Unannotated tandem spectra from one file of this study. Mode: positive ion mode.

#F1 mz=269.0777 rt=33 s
269.079(999)
254.056(715)
181.082(418)
226.061(318)
123.041(162)
167.033(155)
210.080(152)
211.093(146)
236.161(141)
209.058(134)
209.077(127)
255.059(107)
237.108(106)
197.077(87)

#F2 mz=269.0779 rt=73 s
269.079(999)
254.056(723)
181.082(425)
226.061(290)
123.041(162)
167.033(155)
210.080(142)
209.077(139)
236.161(138)
237.108(137)
211.093(129)
209.058(125)
255.059(115)
195.098(97)

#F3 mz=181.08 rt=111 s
123.041(999)
139.946(61)
131.157(52)
114.905(49)
148.116(48)
147.175(47)
175.188(46)
113.052(46)

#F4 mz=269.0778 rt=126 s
269.079(999)
254.056(673)
181.082(408)
226.061(288)
123.041(153)
209.077(140)
210.080(137)
167.033(136)
237.108(132)
211.093(118)
209.058(116)
255.059(106)
236.161(104)
195.098(84)

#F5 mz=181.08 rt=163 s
123.041(999)
84.943(54)
176.876(48)
63.073(47)
174.789(47)
162.986(46)
62.089(45)
116.850(43)
136.832(42)
149.813(42)
60.009(41)

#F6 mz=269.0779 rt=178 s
269.079(999)
254.056(688)
181.082(433)
226.061(302)
123.041(162)
210.080(156)
167.033(154)
209.077(145)
237.108(133)
211.093(129)
236.161(125)
209.058(120)
255.059(106)
197.077(96)

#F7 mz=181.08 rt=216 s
123.041(999)
142.843(53)
161.977(44)
63.947(42)
138.007(42)
154.981(39)
78.941(38)

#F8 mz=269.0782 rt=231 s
269.079(999)
254.056(731)
181.082(452)
226.061(324)
123.041(178)
210.080(156)
167.033(150)
209.077(147)
237.108(138)
209.058(131)
211.092(122)
236.160(120)
255.059(111)
197.077(96)

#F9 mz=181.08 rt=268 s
123.041(999)
146.828(56)
107.955(54)
64.002(49)
84.076(49)
124.043(47)
133.937(43)
97.091(41)
96.860(41)
136.869(41)

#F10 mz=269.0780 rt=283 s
269.079(999)
254.056(723)
181.082(473)
226.061(309)
123.041(186)
209.077(153)
210.080(149)
167.033(145)
237.108(141)
211.093(140)
209.058(137)
236.161(126)
255.059(109)
197.077(99)

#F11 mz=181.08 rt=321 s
123.041(999)
57.059(53)
115.128(51)
125.018(50)
159.001(49)
131.075(47)
155.053(46)
159.991(46)
96.048(46)
100.923(44)
84.872(44)
135.938(44)
56.989(43)
76.088(43)

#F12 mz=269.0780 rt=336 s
269.079(999)
254.056(711)
181.082(465)
226.061(311)
123.041(170)
167.033(164)
211.093(149)
237.108(148)
210.080(144)
209.077(144)
236.161(134)
209.058(129)
255.059(106)
197.077(102)

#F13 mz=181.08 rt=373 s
123.041(999)
156.130(54)
85.055(54)
111.015(52)
79.940(52)
72.009(52)
84.981(48)
52.008(48)
66.881(47)
148.938(47)
62.967(45)

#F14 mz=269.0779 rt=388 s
269.079(999)
254.056(686)
181.082(399)
226.061(308)
123.041(164)
167.033(148)
210.080(142)
209.058(131)
209.077(128)
237.108(126)
211.092(124)
255.059(116)
236.160(112)
195.098(91)

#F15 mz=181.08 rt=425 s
123.041(999)
92.068(51)
71.020(45)
71.030(43)
169.200(42)
69.925(42)
166.951(42)
92.046(40)

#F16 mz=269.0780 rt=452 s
269.079(999)
254.056(698)
181.082(406)
226.061(301)
123.041(156)
167.033(142)
209.077(136)
210.080(132)
209.058(127)
237.108(125)
211.093(118)
236.161(114)
255.059(111)
197.077(91)

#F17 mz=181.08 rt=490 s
123.041(999)
110.889(44)
52.895(44)
123.978(44)
107.008(43)
117.063(43)
115.071(42)

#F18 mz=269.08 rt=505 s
269.079(999)
254.056(715)
181.082(426)
226.061(314)
167.033(153)
123.041(153)
237.108(144)
211.093(139)
209.077(135)
210.080(133)
236.161(126)
209.058(124)
255.059(107)
195.098(91)

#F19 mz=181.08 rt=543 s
123.041(999)
83.060(51)
171.188(51)
105.133(49)
122.870(49)
75.058(49)
85.014(48)
101.079(47)
130.823(46)
57.046(46)
68.076(44)
78.883(43)
82.935(43)
97.917(42)

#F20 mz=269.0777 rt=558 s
269.079(999)
254.056(679)
181.082(436)
226.061(282)
123.041(149)
167.033(148)
210.080(142)
209.077(141)
211.093(139)
209.058(134)
237.108(129)
255.059(128)
236.160(121)
209.113(95)

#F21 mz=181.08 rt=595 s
123.041(999)
142.814(56)
159.966(54)
79.909(48)
81.113(48)
146.943(42)

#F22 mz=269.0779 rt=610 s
269.079(999)
254.056(700)
181.082(490)
226.061(281)
123.041(166)
209.077(162)
237.108(156)
210.080(155)
211.093(141)
167.033(139)
209.058(131)
236.160(126)
250.937(115)
255.059(107)

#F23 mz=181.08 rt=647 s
123.041(999)
154.057(55)
68.997(50)
151.945(49)
61.006(48)
147.067(47)
167.911(47)
60.982(47)
83.996(45)
86.038(43)
84.868(41)
64.946(41)

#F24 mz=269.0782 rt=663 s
269.079(999)
254.056(722)
181.082(435)
226.061(292)
123.041(176)
210.080(149)
209.077(148)
211.093(140)
167.033(139)
209.058(132)
237.108(127)
236.161(127)
255.059(121)
209.113(93)

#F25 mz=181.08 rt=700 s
123.041(999)
145.847(52)
113.122(52)
123.062(51)
81.100(49)
96.044(49)
86.987(47)
115.062(46)
95.069(46)
78.972(45)
50.042(42)
53.982(41)

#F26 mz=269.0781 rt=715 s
269.079(999)
254.056(734)
181.082(457)
226.061(296)
123.041(174)
210.080(159)
211.093(155)
209.077(148)
167.033(146)
237.108(144)
209.058(133)
236.161(123)
255.059(109)
209.113(103)

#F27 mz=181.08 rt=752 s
123.041(999)
87.008(88)
108.118(58)
64.029(58)
116.008(55)
103.067(54)
142.039(54)
129.913(53)
96.093(49)
132.044(48)
165.197(46)
98.134(45)
59.985(44)

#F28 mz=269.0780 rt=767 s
269.079(999)
254.056(694)
181.082(393)
226.061(302)
123.041(158)
210.080(142)
167.033(140)
209.058(131)
237.108(127)
209.077(125)
255.059(116)
211.093(112)
236.161(102)
197.077(98)

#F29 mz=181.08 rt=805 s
123.041(999)
103.965(60)
160.885(59)
96.021(53)
100.948(48)
160.159(45)
154.062(44)

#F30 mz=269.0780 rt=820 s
269.079(999)
254.056(702)
181.082(429)
226.061(312)
123.041(164)
209.077(149)
210.080(147)
167.033(146)
211.092(142)
237.108(142)
209.058(126)
236.160(116)
255.059(108)
209.113(101)

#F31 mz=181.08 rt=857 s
123.041(999)
100.996(50)
144.891(48)
50.966(47)
86.872(47)
91.952(47)
94.964(47)
126.164(46)
77.909(46)
177.904(44)
81.009(44)
159.105(42)
108.994(41)

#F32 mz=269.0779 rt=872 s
269.079(999)
254.056(730)
181.082(484)
226.061(310)
123.041(173)
210.080(162)
209.077(161)
211.093(157)
167.033(153)
237.108(145)
236.160(138)
209.058(131)
200.973(122)
250.937(119)

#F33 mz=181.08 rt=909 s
123.041(999)
87.011(57)
110.875(54)
67.069(50)
94.925(49)
153.011(48)
98.065(48)
97.985(47)
81.904(45)
80.021(44)
142.082(44)
72.020(43)
85.111(40)

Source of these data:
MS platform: LTQ Orbitrap
Extract: 75% methanol with 0.1% formic acid
Run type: standard
Material: polyphenol standard compound
Dataset: MSn study of polyphenol standards
Tags: Reference compounds, Standards, Polyphenols, Flavonoids, MSn fragmentation, Spectral trees
